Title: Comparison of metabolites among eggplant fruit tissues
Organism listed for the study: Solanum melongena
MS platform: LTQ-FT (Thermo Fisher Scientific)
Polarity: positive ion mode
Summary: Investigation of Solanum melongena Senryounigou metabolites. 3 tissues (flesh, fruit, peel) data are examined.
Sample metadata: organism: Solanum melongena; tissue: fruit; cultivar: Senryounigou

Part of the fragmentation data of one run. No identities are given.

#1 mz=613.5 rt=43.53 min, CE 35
335.3:11 337.5:10 489.5:12 503.4:20 521.5:44 522.5:17 529.4:13 539.6:20 595.5:100 596.6:31

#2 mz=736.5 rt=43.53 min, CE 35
595.5:100 596.5:37

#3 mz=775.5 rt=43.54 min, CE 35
313.5:14 405.2:18 479.5:25 611.6:17 613.6:95 614.5:19 698.3:20 721.5:44 739.6:62 757.4:100

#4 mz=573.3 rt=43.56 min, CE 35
175.0:5 313.3:17 317.5:8 335.4:4 411.2:4 493.1:5 537.2:16 542.4:22 555.2:100 562.4:15

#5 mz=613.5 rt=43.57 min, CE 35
335.4:13 337.3:10 489.7:9 503.5:21 521.5:44 522.6:10 539.5:32 543.4:11 595.5:100 596.6:30

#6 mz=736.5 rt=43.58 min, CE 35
595.4:100 596.5:37

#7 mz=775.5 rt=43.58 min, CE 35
335.4:12 405.2:12 479.4:12 613.5:47 614.7:31 697.4:17 721.6:23 739.5:41 740.6:13 757.5:100

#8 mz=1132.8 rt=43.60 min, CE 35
665.4:3 1043.4:4 1101.4:100 1102.5:4

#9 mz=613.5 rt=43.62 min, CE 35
335.5:10 337.4:11 489.4:10 503.4:28 521.4:47 522.5:12 539.5:20 543.5:10 595.5:100 596.5:33

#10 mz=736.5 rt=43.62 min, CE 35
595.5:100 596.5:34

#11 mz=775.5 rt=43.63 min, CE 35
335.1:30 405.3:19 461.3:17 613.5:79 614.5:14 703.4:16 721.6:52 738.8:14 739.6:25 757.5:100

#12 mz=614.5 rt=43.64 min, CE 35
333.3:12 335.4:11 337.5:22 503.4:23 517.5:12 521.5:41 522.5:14 539.5:26 595.5:100 596.6:44

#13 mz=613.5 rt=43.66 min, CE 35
333.4:10 335.4:14 337.4:11 489.5:15 503.4:25 521.4:39 522.6:16 539.7:22 595.5:100 596.5:36

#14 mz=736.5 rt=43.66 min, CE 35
595.4:100 596.5:33

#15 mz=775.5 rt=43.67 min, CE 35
405.3:19 461.3:21 479.1:13 595.5:14 613.6:75 614.5:15 721.4:53 739.6:52 757.4:100 758.2:15

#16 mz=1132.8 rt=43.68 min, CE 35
665.4:3 1043.5:3 1101.5:100 1102.4:5

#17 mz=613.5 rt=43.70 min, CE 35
335.4:12 489.4:20 503.5:23 521.4:47 522.5:13 539.5:31 540.4:14 543.5:9 595.5:100 596.6:40

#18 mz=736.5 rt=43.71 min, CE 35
595.5:100 596.5:31

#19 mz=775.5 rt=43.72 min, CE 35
479.3:12 497.3:12 613.6:89 614.7:17 697.5:11 721.3:33 722.4:12 739.4:35 757.5:100 758.5:14

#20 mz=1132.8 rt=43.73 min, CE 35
665.4:3 1043.5:5 1083.8:2 1101.5:100 1102.5:4

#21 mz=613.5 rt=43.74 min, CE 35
335.3:15 337.3:7 489.4:10 503.4:21 517.5:8 521.5:35 522.6:14 539.4:25 595.5:100 596.5:32

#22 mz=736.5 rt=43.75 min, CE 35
595.5:100 596.6:31

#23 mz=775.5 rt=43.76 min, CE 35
461.4:12 479.4:14 613.6:44 614.7:17 633.4:11 697.3:8 721.3:22 739.5:37 757.3:100 758.3:10

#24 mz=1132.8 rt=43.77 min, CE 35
665.3:3 1043.5:5 1100.9:8 1101.5:100 1102.4:5

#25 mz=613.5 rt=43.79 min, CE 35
335.2:13 489.5:17 503.4:22 521.5:46 522.5:11 529.5:12 539.5:32 540.5:14 595.5:100 596.6:42

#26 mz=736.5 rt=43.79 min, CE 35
595.4:100 596.5:29

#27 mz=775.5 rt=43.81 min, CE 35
281.1:21 405.4:15 612.9:16 613.6:52 655.6:22 662.5:16 697.4:20 721.5:22 739.4:58 757.4:100

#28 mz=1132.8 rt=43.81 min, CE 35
665.4:3 1043.5:2 1083.5:2 1101.4:100 1102.4:3

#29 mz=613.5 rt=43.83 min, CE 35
335.4:12 337.4:15 489.4:17 503.4:23 521.5:49 522.4:14 539.5:22 540.5:14 595.5:100 596.5:42

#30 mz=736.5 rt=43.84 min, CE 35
595.5:100 596.5:34

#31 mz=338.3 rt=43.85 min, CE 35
149.2:8 163.3:9 212.2:7 226.4:6 240.4:9 254.3:7 303.4:74 304.4:17 321.3:100 322.4:20

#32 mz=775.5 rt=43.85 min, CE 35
335.3:12 455.4:14 461.3:13 613.6:92 679.4:18 703.5:16 721.6:28 739.5:36 757.3:100 758.4:17

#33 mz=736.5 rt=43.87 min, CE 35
595.5:100 596.5:35

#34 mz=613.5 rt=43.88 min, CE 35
335.4:12 337.4:11 503.4:21 521.5:46 522.4:16 539.5:26 543.6:11 557.5:10 595.5:100 596.6:29

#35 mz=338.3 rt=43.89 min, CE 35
135.2:6 149.1:7 212.2:6 226.2:7 240.3:7 254.4:7 303.4:67 304.5:12 321.3:100 322.4:17

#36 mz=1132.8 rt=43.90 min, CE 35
665.3:5 1043.4:4 1101.4:100 1102.5:3

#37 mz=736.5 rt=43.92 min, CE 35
595.5:100 596.5:31

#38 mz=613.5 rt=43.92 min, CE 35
335.3:12 337.4:12 489.5:10 503.4:22 504.4:9 521.5:39 522.5:14 539.4:26 595.5:100 596.6:33

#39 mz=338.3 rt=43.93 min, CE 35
135.1:6 177.2:7 226.3:7 240.4:8 254.4:9 268.3:7 303.3:72 304.4:17 321.3:100 322.3:20

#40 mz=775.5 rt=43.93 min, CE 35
335.4:24 444.9:16 461.4:21 613.6:70 614.6:29 697.5:15 703.5:21 721.4:32 739.5:80 757.3:100

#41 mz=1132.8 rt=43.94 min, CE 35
665.4:4 892.4:3 1043.5:4 1101.4:100 1102.6:4

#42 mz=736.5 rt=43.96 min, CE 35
595.5:100 596.6:32

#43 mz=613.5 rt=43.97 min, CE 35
333.4:10 335.3:10 503.5:17 521.4:38 522.5:16 539.5:16 557.6:9 577.5:9 595.5:100 596.6:26

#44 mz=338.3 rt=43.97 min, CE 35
149.2:7 212.3:7 226.2:8 240.4:9 254.3:8 268.3:7 303.3:68 304.5:17 321.3:100 322.3:20

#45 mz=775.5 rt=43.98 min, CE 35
405.4:17 422.9:13 461.5:12 613.6:43 614.6:15 697.3:11 721.3:19 739.4:100 757.2:87 758.6:15

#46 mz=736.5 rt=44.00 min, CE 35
595.5:100 596.4:32

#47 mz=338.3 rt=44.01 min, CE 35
149.2:6 212.2:7 226.2:7 240.4:6 254.3:9 268.4:7 303.4:73 304.4:17 321.3:100 322.4:22

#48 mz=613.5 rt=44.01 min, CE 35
335.4:16 337.5:12 489.5:16 503.4:29 521.5:48 522.5:16 539.5:28 577.3:10 595.5:100 596.7:40

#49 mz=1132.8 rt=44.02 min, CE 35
665.3:3 892.4:2 1043.5:5 1101.4:100 1102.6:5

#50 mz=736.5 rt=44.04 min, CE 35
595.5:100 596.5:34

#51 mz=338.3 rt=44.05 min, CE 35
135.1:7 163.1:7 212.3:6 226.3:6 254.3:6 268.4:8 303.3:65 304.5:15 321.3:100 322.3:23

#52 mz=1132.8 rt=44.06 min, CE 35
665.4:2 1043.4:5 1101.5:100 1102.6:6

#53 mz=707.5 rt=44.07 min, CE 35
317.3:5 521.5:2 577.7:2 595.5:100 596.5:23

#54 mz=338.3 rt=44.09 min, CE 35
149.2:8 163.2:7 198.3:6 212.2:7 240.2:8 254.2:7 303.3:71 304.4:19 321.3:100 322.3:20

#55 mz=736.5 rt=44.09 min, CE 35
595.4:100 596.5:36

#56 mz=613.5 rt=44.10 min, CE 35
335.4:13 337.4:15 503.6:32 517.5:13 521.5:36 522.5:15 529.5:11 539.5:32 595.5:100 596.6:31

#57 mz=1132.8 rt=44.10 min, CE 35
665.3:2 1043.5:5 1101.5:100 1102.6:6

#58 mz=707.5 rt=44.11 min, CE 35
317.4:3 577.6:3 595.5:100 596.5:20

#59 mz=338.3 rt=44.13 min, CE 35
149.2:6 226.2:7 240.3:8 254.3:8 268.3:8 282.3:6 303.4:72 304.4:16 321.3:100 322.3:22

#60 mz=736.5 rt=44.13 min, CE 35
595.5:100 596.5:31

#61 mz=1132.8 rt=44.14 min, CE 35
665.3:4 1043.4:5 1101.4:100 1102.7:2

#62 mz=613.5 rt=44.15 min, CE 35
335.4:13 489.4:11 503.5:20 521.4:37 522.6:12 529.5:10 539.5:21 540.5:10 595.5:100 596.6:32

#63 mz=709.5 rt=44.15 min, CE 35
317.2:5 595.5:67 596.6:53 597.5:100 598.6:22 691.5:3

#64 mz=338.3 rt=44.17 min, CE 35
149.2:6 226.3:7 240.3:7 254.3:7 268.3:7 282.3:6 303.4:69 304.5:16 321.4:100 322.4:23

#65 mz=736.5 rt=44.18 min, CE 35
595.4:100 596.5:35

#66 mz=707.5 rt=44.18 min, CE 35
317.4:4 577.6:2 595.5:100 596.6:19

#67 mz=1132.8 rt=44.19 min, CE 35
665.4:4 1043.3:4 1100.9:10 1101.5:100 1102.6:5

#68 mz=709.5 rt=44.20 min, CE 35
317.4:4 337.5:2 522.8:2 595.5:66 596.5:53 597.6:100 598.6:22 613.6:2 692.4:2

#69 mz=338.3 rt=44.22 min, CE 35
135.1:7 149.3:7 184.3:7 226.3:9 268.4:7 282.5:8 303.3:76 304.3:19 321.3:100 322.4:25

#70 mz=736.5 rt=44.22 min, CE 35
595.4:100 596.5:35

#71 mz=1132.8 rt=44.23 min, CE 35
665.4:3 1043.5:6 1083.7:2 1101.5:100 1102.5:7

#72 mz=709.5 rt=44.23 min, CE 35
317.3:4 595.5:63 596.5:61 597.5:100 598.6:21 613.7:2

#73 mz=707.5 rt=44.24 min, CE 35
317.3:2 335.4:2 521.5:3 577.5:4 595.5:100 596.5:24

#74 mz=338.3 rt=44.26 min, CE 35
135.1:6 212.1:7 226.3:7 240.2:7 254.3:8 268.4:8 303.4:73 304.5:16 321.3:100 322.4:22

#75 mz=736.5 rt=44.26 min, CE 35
595.5:100 596.4:39

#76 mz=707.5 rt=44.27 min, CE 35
317.2:4 595.5:100 596.6:18

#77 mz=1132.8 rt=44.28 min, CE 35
665.5:2 1043.6:4 1101.5:100 1102.5:6

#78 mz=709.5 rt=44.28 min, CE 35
317.4:3 577.6:2 595.5:64 596.5:54 597.5:100 598.6:24 613.5:3

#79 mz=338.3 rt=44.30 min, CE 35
135.2:7 149.2:7 163.2:8 226.2:7 254.3:7 268.4:8 303.3:74 304.4:23 321.3:100 322.4:19

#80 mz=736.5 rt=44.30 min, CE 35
595.5:100 596.6:39

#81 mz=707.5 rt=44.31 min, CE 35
317.4:4 577.5:3 595.5:100 596.6:22

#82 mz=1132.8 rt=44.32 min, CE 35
1043.5:4 1101.4:100 1102.5:4

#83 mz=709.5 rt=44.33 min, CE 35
317.5:3 579.5:2 595.4:51 596.5:52 597.5:100 598.6:19 689.6:3 691.5:2

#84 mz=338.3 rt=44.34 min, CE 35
149.2:8 226.3:7 240.2:9 254.3:8 268.3:6 282.3:6 303.3:68 304.5:13 321.3:100 322.3:22

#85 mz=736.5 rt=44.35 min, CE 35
595.5:100 596.6:29

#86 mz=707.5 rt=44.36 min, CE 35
317.5:4 577.5:3 595.5:100 596.5:23 613.6:2

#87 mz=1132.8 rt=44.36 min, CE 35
665.4:3 1043.4:3 1101.5:100 1102.6:5

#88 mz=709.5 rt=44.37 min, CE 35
317.2:4 595.5:59 596.5:52 597.5:100 598.5:23

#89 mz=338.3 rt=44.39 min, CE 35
149.3:8 163.2:7 177.2:6 226.2:8 240.3:6 282.5:6 303.3:75 304.3:18 321.3:100 322.3:19

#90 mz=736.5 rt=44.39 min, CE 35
595.5:100 596.5:32

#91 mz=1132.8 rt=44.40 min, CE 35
665.4:3 1043.5:4 1083.9:3 1101.4:100 1102.7:5

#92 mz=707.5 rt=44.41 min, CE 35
317.4:6 595.5:100 596.5:21

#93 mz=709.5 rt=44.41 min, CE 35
317.4:3 577.5:3 579.7:3 595.5:76 596.5:66 597.5:100 598.6:30 613.6:2

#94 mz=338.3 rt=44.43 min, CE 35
149.3:8 212.2:9 226.3:7 240.3:8 254.3:11 268.3:7 303.4:76 304.4:18 321.3:100 322.4:20

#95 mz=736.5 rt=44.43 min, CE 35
595.5:100 596.5:28

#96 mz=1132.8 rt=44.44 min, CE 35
665.5:3 892.2:2 1043.5:5 1101.4:100 1102.5:4

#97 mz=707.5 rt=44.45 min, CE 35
315.2:3 317.4:4 521.6:2 577.3:4 595.5:100 596.6:20 613.7:3

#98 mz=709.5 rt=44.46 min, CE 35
317.4:5 521.5:2 577.5:3 595.5:63 596.5:60 597.5:100 598.6:26

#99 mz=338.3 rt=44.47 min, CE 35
135.2:7 149.2:7 212.1:6 226.3:9 240.3:6 268.4:7 303.3:72 304.4:13 321.3:100 322.4:18

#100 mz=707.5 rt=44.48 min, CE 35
317.3:4 521.6:3 577.4:3 595.5:100 596.6:26
